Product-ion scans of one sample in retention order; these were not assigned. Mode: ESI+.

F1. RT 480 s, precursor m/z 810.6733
184.073(57.7), 262.253(15.8),
264.269(13.5), 612.606(17.0),
627.581(3.7), 630.618(48.5),
648.630(8.6), 751.567(4.1),
792.668(100.0)

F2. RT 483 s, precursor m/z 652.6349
59.064(13.0), 59.074(1.7),
95.088(1.4), 135.118(2.5),
264.268(7.0), 337.267(13.2),
339.294(21.8), 353.262(5.4),
353.289(2.7), 355.279(10.8),
379.288(9.1), 379.303(4.2),
381.297(4.2), 575.489(5.2),
575.509(10.0), 576.568(3.4),
603.536(3.5), 617.512(8.9),
617.549(8.9), 634.608(11.7),
652.631(100.0)

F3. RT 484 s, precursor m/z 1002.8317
149.023(13.9), 167.033(4.2),
261.149(4.1), 279.158(7.0),
313.273(8.3), 339.289(10.0),
391.284(100.0), 408.310(3.0),
577.517(72.5), 595.524(6.4),
612.553(42.7), 1002.829(17.8)

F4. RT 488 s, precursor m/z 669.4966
163.111(6.2), 279.094(1.6),
370.171(0.6), 391.204(1.2),
403.192(1.8), 403.206(1.7),
427.386(6.0), 643.513(1.3),
651.643(1.0), 667.343(0.8),
667.390(0.8), 669.500(100.0)

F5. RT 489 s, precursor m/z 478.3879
88.113(100.0), 264.266(4.2),
401.229(5.2), 418.339(5.3),
427.839(38.3), 478.395(55.6)

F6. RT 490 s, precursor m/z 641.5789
339.281(9.3), 340.292(13.1),
341.297(18.2), 342.299(7.1),
604.542(5.9), 605.535(6.0),
606.545(100.0), 623.596(5.0),
623.637(6.1)

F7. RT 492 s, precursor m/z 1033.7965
413.268(30.6), 643.525(100.0),
823.658(4.4), 837.675(7.8),
838.672(12.1), 838.707(3.4),
1016.738(3.7), 1033.797(19.3)

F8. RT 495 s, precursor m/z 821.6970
184.073(2.0), 615.625(0.7),
632.641(1.4), 638.616(0.7),
638.650(3.9), 638.678(1.4),
762.639(22.9), 763.605(4.7),
821.708(100.0)

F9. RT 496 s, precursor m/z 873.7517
184.073(15.6), 815.698(100.0),
873.749(11.6)

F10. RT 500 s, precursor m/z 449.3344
59.064(100.0), 222.792(3.3),
222.897(6.6), 227.174(10.0),
449.338(52.1)

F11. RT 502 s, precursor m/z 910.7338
184.076(5.8), 492.372(15.1),
510.391(3.5), 520.508(4.7),
852.682(100.0)

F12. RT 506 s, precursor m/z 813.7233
184.074(17.8), 264.269(17.8),
265.272(10.3), 615.622(12.2),
632.636(5.4), 633.636(36.8),
651.643(4.1), 795.687(100.0)

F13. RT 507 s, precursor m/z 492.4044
102.128(100.0), 251.045(12.2),
307.103(3.8), 363.168(17.8),
419.226(7.4), 475.299(39.0),
492.399(29.5)

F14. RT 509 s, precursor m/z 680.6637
59.063(15.6), 264.266(1.6),
381.302(4.8), 439.201(1.3),
495.264(5.3), 551.327(5.8),
603.535(1.7), 604.599(3.3),
607.388(8.7), 662.649(1.0),
663.452(27.2), 680.665(100.0)

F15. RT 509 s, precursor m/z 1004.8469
149.022(12.1), 167.031(6.0),
261.148(3.7), 279.161(4.2),
341.299(3.3), 391.284(100.0),
577.508(4.8), 577.528(5.4),
579.532(58.5), 597.558(6.3),
604.607(12.2), 614.570(17.7),
614.605(3.2), 622.617(10.3),
644.595(4.9), 646.542(4.0),
951.745(3.3), 969.728(3.3),
986.764(3.4), 987.691(3.4)

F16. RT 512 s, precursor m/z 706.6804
59.063(10.4), 264.277(1.8),
339.290(1.7), 413.263(0.9),
630.604(1.5), 630.624(2.8),
689.629(0.5), 704.343(0.5),
706.678(100.0)

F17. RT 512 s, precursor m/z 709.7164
88.114(37.8), 264.267(7.2),
282.277(1.5), 586.588(1.3),
586.609(3.2), 604.601(21.7),
617.350(1.3), 622.590(3.1),
622.621(8.4), 707.440(2.3),
709.719(100.0)

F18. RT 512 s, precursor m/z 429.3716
81.070(4.5), 163.109(17.1),
165.092(35.6), 189.126(2.3),
191.107(6.9), 233.154(19.2),
303.232(8.7), 429.377(100.0)

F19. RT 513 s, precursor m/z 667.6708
236.233(4.6), 264.269(8.1),
339.289(14.6), 340.293(12.6),
367.318(12.6), 368.324(17.2),
586.598(4.5), 604.603(37.8),
622.612(9.7), 631.568(6.0),
632.565(100.0), 649.632(11.7),
650.567(6.4), 667.664(3.4)

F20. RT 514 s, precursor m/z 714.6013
147.115(5.1), 161.131(5.8),
211.133(3.1), 293.208(3.6),
295.232(3.6), 367.340(12.2),
369.351(100.0), 645.537(3.6),
663.591(7.3), 714.612(55.7)

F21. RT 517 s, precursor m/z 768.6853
88.113(30.2), 119.026(5.6),
147.120(2.4), 184.072(35.4),
185.079(3.4), 310.311(47.9),
311.311(6.5), 341.308(11.7),
358.072(3.7), 361.275(37.6),
514.355(4.5), 627.534(43.0),
653.558(5.0), 680.565(3.9),
708.517(2.6), 709.519(6.6),
750.546(4.1), 750.642(4.1),
751.532(4.1), 751.580(2.7),
768.682(100.0)

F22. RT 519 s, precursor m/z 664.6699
59.064(14.8), 264.268(3.3),
266.287(4.4), 278.282(23.1),
279.288(32.9), 280.284(8.9),
296.295(6.2), 339.283(3.8),
369.356(7.8), 439.205(3.4),
496.266(6.0), 552.324(6.1),
552.346(5.2), 608.397(11.2),
616.616(3.1), 620.601(3.1),
628.629(20.8), 629.535(16.0),
645.642(7.6), 646.642(100.0),
647.547(7.8), 647.660(6.3)

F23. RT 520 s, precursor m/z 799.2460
59.061(12.2), 149.020(5.6),
337.274(4.9), 391.257(1.5),
391.282(25.5), 392.284(7.6),
796.505(2.2), 799.235(100.0)

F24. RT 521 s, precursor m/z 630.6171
250.253(2.4), 252.266(1.2),
262.253(24.9), 264.267(2.5),
280.266(5.5), 290.290(1.6),
329.294(1.1), 368.384(1.1),
595.547(2.6), 600.602(2.4),
612.602(8.6), 613.459(1.9),
630.626(100.0)

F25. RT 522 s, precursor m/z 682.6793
59.063(15.7), 264.274(16.0),
265.275(3.5), 496.277(9.3),
497.285(6.8), 552.341(7.1),
553.318(5.4), 553.342(8.0),
589.613(5.5), 609.397(23.4),
619.624(100.0), 637.630(43.7),
647.583(19.3), 647.646(5.8),
665.459(31.5), 682.682(81.3)

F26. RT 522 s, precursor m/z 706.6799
59.066(10.4), 135.116(3.3),
161.135(7.8), 303.275(5.4),
305.282(4.5), 315.152(3.7),
333.276(26.7), 339.287(12.9),
367.354(5.0), 385.344(100.0),
407.297(6.3), 407.324(4.2),
433.334(7.5), 461.366(6.7),
547.453(4.8), 547.481(3.6),
620.642(9.0), 671.560(35.3),
671.588(12.7), 689.569(23.6),
689.598(7.3), 706.686(86.9)

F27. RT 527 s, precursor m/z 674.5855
89.059(1.2), 109.099(0.9),
288.271(2.9), 297.274(4.4),
389.305(2.5), 412.396(3.4),
436.344(1.8), 656.633(10.4),
657.465(2.2), 674.583(100.0)

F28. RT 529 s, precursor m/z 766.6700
88.113(24.0), 184.073(2.1),
579.532(0.8), 581.538(2.5),
764.181(1.1), 766.669(100.0)

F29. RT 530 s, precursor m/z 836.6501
184.073(5.2), 203.176(0.7),
361.278(10.6), 361.301(0.6),
378.406(1.1), 429.376(2.1),
476.380(11.5), 484.277(0.5),
547.469(1.8), 573.497(0.8),
651.532(2.0), 653.531(1.2),
672.614(0.9), 695.612(0.7),
695.638(2.7), 716.449(3.9),
716.491(0.9), 776.398(1.6),
776.506(1.1), 777.577(1.9),
801.687(3.8), 836.643(100.0)

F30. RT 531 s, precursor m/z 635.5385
245.113(2.8), 266.282(7.3),
313.177(4.2), 429.370(7.4),
617.479(2.9), 635.537(100.0)

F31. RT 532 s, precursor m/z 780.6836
102.129(65.7), 165.090(9.4),
184.074(67.2), 257.123(21.4),
361.267(12.3), 389.310(28.9),
392.277(28.1), 420.321(22.1),
463.281(11.1), 480.305(8.5),
492.337(19.1), 493.346(16.3),
575.508(10.3), 597.482(100.0),
720.647(22.0), 721.477(87.9),
727.509(10.5), 745.616(99.9),
745.659(14.1), 763.556(10.7),
763.628(50.6), 763.658(27.4)

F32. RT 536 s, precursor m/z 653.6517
264.269(10.3), 265.271(22.7),
266.277(13.9), 267.277(4.1),
283.283(3.8), 617.624(9.6),
633.634(4.2), 634.635(10.2),
635.640(100.0), 653.654(21.1)

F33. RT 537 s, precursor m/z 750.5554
88.114(11.3), 163.074(2.5),
264.265(1.8), 264.281(1.3),
265.265(1.6), 265.274(2.2),
282.276(1.6), 310.314(6.8),
342.088(1.1), 343.151(2.8),
432.353(3.6), 433.351(2.0),
434.354(4.0), 451.387(1.2),
632.624(2.4), 632.649(3.7),
633.630(12.7), 650.644(5.9),
651.638(1.8), 651.658(4.3),
667.104(2.0), 750.553(100.0)

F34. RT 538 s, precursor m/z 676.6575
264.269(16.9), 280.297(3.7),
290.287(5.4), 292.298(5.8),
292.315(4.4), 310.311(5.2),
608.621(8.2), 640.637(10.3),
658.647(100.0), 658.690(5.7),
676.652(50.6)

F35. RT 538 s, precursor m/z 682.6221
161.136(4.1), 177.161(4.8),
243.210(4.0), 303.266(3.8),
367.333(6.6), 383.319(10.7),
385.348(100.0), 409.342(4.4),
465.388(3.1), 496.276(4.1),
523.467(11.7), 577.514(4.4),
609.410(17.6), 647.603(5.1),
664.653(8.9), 665.439(10.1),
665.461(10.5), 665.488(3.8),
665.599(4.7)

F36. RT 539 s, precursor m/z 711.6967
59.062(29.3), 384.375(22.9),
454.384(19.9), 614.504(11.6),
632.639(100.0), 634.645(29.5),
652.651(17.9), 711.702(61.0)

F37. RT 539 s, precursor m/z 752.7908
88.114(7.7), 102.128(100.0),
103.088(6.7), 103.132(14.3),
264.269(6.5), 361.270(10.6),
361.288(4.0), 391.282(4.4),
392.291(6.6), 430.368(3.2),
611.538(6.6), 632.632(29.7),
633.605(5.6), 633.642(12.9),
635.629(4.8), 650.643(10.8),
651.625(3.9), 651.655(4.9),
665.556(4.5), 711.379(30.7),
717.615(3.6), 734.687(3.1)

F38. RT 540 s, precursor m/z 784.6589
151.077(11.3), 184.073(100.0),
185.079(4.8), 191.109(7.4),
205.124(5.0), 432.348(5.5),
433.312(5.8), 450.361(5.4),
597.482(17.9), 599.503(10.1),
601.491(6.3), 625.491(9.1),
667.525(6.0), 724.562(21.4),
724.597(6.1), 725.523(5.7),
748.603(33.6), 749.618(95.0),
749.664(7.8), 767.579(5.0),
767.620(18.3), 782.042(5.9)

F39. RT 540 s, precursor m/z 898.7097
184.074(10.4), 186.071(0.6),
197.078(2.1), 589.479(1.1),
599.497(0.5), 780.495(0.9),
794.789(0.9), 810.597(1.3),
811.606(11.7), 838.507(0.6),
880.756(0.7), 881.659(1.0),
881.713(4.2), 895.848(4.4),
898.721(100.0)

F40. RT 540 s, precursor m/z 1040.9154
264.268(6.8), 614.624(5.9),
632.634(100.0), 650.644(58.0),
731.497(5.0), 1040.918(4.4)

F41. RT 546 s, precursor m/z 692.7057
59.063(12.6), 81.074(3.4),
339.289(2.6), 393.337(16.0),
599.242(17.5), 657.578(47.1),
670.645(4.9), 674.678(3.7),
675.526(22.3), 692.699(100.0)

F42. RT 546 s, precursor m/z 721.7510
59.063(5.8), 88.113(41.5),
184.075(12.9), 313.144(7.2),
314.149(8.8), 330.268(5.3),
336.223(5.3), 337.272(7.0),
369.348(18.4), 370.357(33.9),
451.208(7.9), 580.540(44.0),
622.655(9.8), 634.662(12.5),
635.645(6.5), 653.663(27.3),
686.611(10.8), 686.636(9.7),
704.515(7.5), 704.557(15.2),
704.631(6.3), 721.753(100.0)

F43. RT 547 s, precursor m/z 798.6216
113.135(3.4), 149.024(21.6),
167.033(5.4), 184.072(6.7),
261.154(6.8), 279.158(11.3),
391.284(100.0), 780.547(13.7),
798.631(17.4)

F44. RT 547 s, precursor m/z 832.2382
184.070(1.9), 221.083(3.2),
269.124(1.4), 281.049(7.8),
295.099(2.0), 299.065(2.7),
341.021(2.7), 355.071(23.5),
400.987(1.8), 415.041(2.5),
429.090(3.9), 503.109(2.7),
551.398(2.0), 552.404(3.9),
564.416(3.6), 565.411(3.0),
566.431(5.6), 566.459(1.5),
567.441(4.4), 577.132(3.2),
600.514(3.7), 832.234(100.0)

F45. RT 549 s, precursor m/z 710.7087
59.063(10.9), 88.114(11.4),
264.266(5.3), 265.259(6.0),
297.273(12.7), 369.355(8.4),
411.347(23.6), 411.363(5.0),
437.360(9.0), 437.377(7.4),
439.380(32.8), 465.398(36.2),
467.405(16.5), 493.427(39.2),
521.448(37.3), 549.479(8.3),
629.643(7.5), 647.656(45.6),
665.667(22.5), 675.616(14.2),
693.593(5.7), 710.707(100.0)

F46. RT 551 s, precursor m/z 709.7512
59.061(4.8), 88.112(48.6),
147.122(5.2), 177.089(7.1),
218.201(4.8), 264.272(33.7),
339.284(23.7), 340.296(9.9),
371.361(6.2), 372.358(6.2),
409.355(8.7), 410.370(20.7),
429.370(31.1), 622.529(16.1),
622.645(13.4), 628.655(12.1),
646.651(100.0), 664.654(27.7),
664.677(14.8), 674.568(33.4),
674.593(24.7), 674.619(13.9)

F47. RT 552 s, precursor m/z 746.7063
88.112(4.1), 102.129(21.8),
165.093(6.3), 184.073(29.7),
310.313(13.8), 339.291(7.2),
427.357(69.4), 445.359(40.7),
445.381(13.4), 473.330(8.5),
473.357(10.7), 501.395(4.4),
523.478(29.1), 605.530(7.2),
605.556(4.8), 649.446(7.5),
711.630(100.0), 711.673(14.4),
729.581(5.3), 746.712(82.2)

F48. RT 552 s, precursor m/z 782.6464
167.070(8.1), 184.072(100.0),
207.103(6.4), 285.261(3.9),
340.002(3.4), 407.414(3.9),
408.436(10.5), 577.513(4.1),
599.495(10.4), 683.536(3.5),
723.496(8.1), 765.623(51.1),
780.075(3.4)

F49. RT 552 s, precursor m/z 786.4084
86.096(1.8), 184.073(37.3),
590.936(1.2), 599.503(3.3),
698.648(1.5), 784.089(1.9),
786.411(100.0)

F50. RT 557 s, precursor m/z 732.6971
88.114(17.0), 109.102(0.5),
137.136(0.6), 184.070(5.7),
217.197(0.7), 337.282(3.0),
342.356(0.9), 369.346(6.3),
433.379(0.5), 435.385(2.4),
591.568(0.6), 672.571(2.9),
672.595(3.6), 697.613(10.3),
715.606(1.3), 730.339(0.7),
732.693(100.0)

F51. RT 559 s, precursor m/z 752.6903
88.078(1.1), 88.113(36.2),
361.272(4.0), 368.345(1.6),
369.345(1.3), 392.289(2.1),
484.281(1.1), 718.605(2.4),
752.687(100.0)

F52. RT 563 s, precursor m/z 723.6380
59.063(14.8), 88.113(3.9),
339.282(1.5), 423.378(1.1),
636.676(2.0), 688.609(12.2),
706.491(1.4), 706.507(4.2),
723.636(100.0)

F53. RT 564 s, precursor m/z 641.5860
175.145(9.7), 369.352(100.0),
641.589(32.4)

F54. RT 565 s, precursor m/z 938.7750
309.222(2.9), 429.378(2.7),
575.494(3.7), 577.520(11.7),
591.485(4.2), 591.511(4.7),
593.508(12.3), 593.533(3.4),
601.522(9.3), 619.524(3.3),
621.490(5.0), 623.495(7.3),
639.488(3.6), 639.503(4.8),
639.527(2.8), 651.534(2.5),
665.510(11.0), 843.716(9.2),
903.739(17.2), 921.701(2.6),
921.756(9.7), 938.773(100.0)

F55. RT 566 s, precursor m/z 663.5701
147.115(3.4), 243.212(3.1),
277.214(12.2), 295.228(23.5),
369.351(100.0), 495.264(3.4),
663.564(51.9)

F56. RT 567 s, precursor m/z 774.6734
88.113(15.1), 111.094(0.8),
184.073(11.3), 184.098(1.0),
264.273(2.4), 339.281(1.8),
383.322(1.4), 490.448(1.1),
518.487(0.6), 520.511(0.6),
714.578(1.3), 756.538(17.0),
756.571(7.6), 756.715(2.7),
774.667(100.0)

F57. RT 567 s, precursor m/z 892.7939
573.480(2.8), 575.379(3.3),
575.500(81.5), 577.516(36.1),
592.494(3.3), 593.509(7.8),
601.512(48.3), 603.531(57.1),
605.533(3.4), 827.642(3.1),
839.759(4.5), 845.669(5.6),
857.755(73.3), 875.760(18.6),
892.785(100.0)

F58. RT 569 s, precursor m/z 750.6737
88.113(23.5), 451.377(0.8),
453.394(0.7), 477.387(0.9),
479.407(0.8), 549.485(1.1),
750.674(100.0)

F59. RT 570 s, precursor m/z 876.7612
184.074(4.3), 555.431(4.4),
563.501(5.6), 565.481(6.0),
577.478(51.2), 579.494(8.3),
589.476(6.8), 589.511(24.7),
591.483(7.4), 591.504(8.2),
603.507(10.3), 603.543(5.6),
617.497(6.2), 621.482(3.8),
725.633(5.5), 788.619(4.8),
789.593(6.4), 789.613(4.8),
789.653(7.0), 859.711(4.1),
859.742(22.2), 876.763(100.0)

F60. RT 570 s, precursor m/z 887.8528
88.113(11.9), 184.073(11.3),
573.471(11.8), 574.485(23.1),
575.490(72.6), 576.499(45.8),
578.514(21.3), 600.507(9.6),
602.518(9.7), 614.494(26.8),
786.592(100.0), 827.553(11.3),
827.677(12.7), 828.669(17.0),
828.700(11.3), 836.550(14.2),
869.687(37.7), 870.652(11.6),
870.697(10.2), 870.723(32.7),
870.766(20.3), 887.847(48.3)

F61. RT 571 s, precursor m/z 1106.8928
243.215(1.4), 357.234(2.1),
369.351(35.4), 370.721(1.7),
385.245(3.4), 395.359(1.7),
423.263(2.2), 524.392(1.5),
703.514(34.8), 716.715(2.3),
851.654(1.9), 1071.793(2.1),
1071.861(3.2), 1071.886(5.0),
1075.330(2.1), 1103.050(1.4),
1106.890(100.0)

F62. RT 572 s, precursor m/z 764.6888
102.128(87.5), 184.074(3.9),
237.222(4.2), 369.338(3.8),
465.392(48.0), 467.405(24.1),
491.407(6.4), 493.424(100.0),
495.458(3.6), 519.438(56.6),
521.454(63.0), 547.472(65.4),
549.489(4.6), 575.503(27.3),
575.526(3.3), 579.537(67.9),
603.550(7.0), 604.539(3.0),
729.604(4.4), 747.643(4.5),
762.231(3.4)

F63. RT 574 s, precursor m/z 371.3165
59.063(17.7), 129.054(13.7),
166.953(29.7), 194.957(13.5),
268.979(100.0), 371.317(4.7)

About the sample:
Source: Homo sapiens
Study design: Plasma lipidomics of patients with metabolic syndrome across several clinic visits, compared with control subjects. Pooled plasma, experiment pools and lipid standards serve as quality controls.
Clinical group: metabolic syndrome
Material: plasma
Time: visit 1
Dataset: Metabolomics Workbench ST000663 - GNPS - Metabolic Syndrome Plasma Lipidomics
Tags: Metabolomics Workbench, ST000663, MS analysis
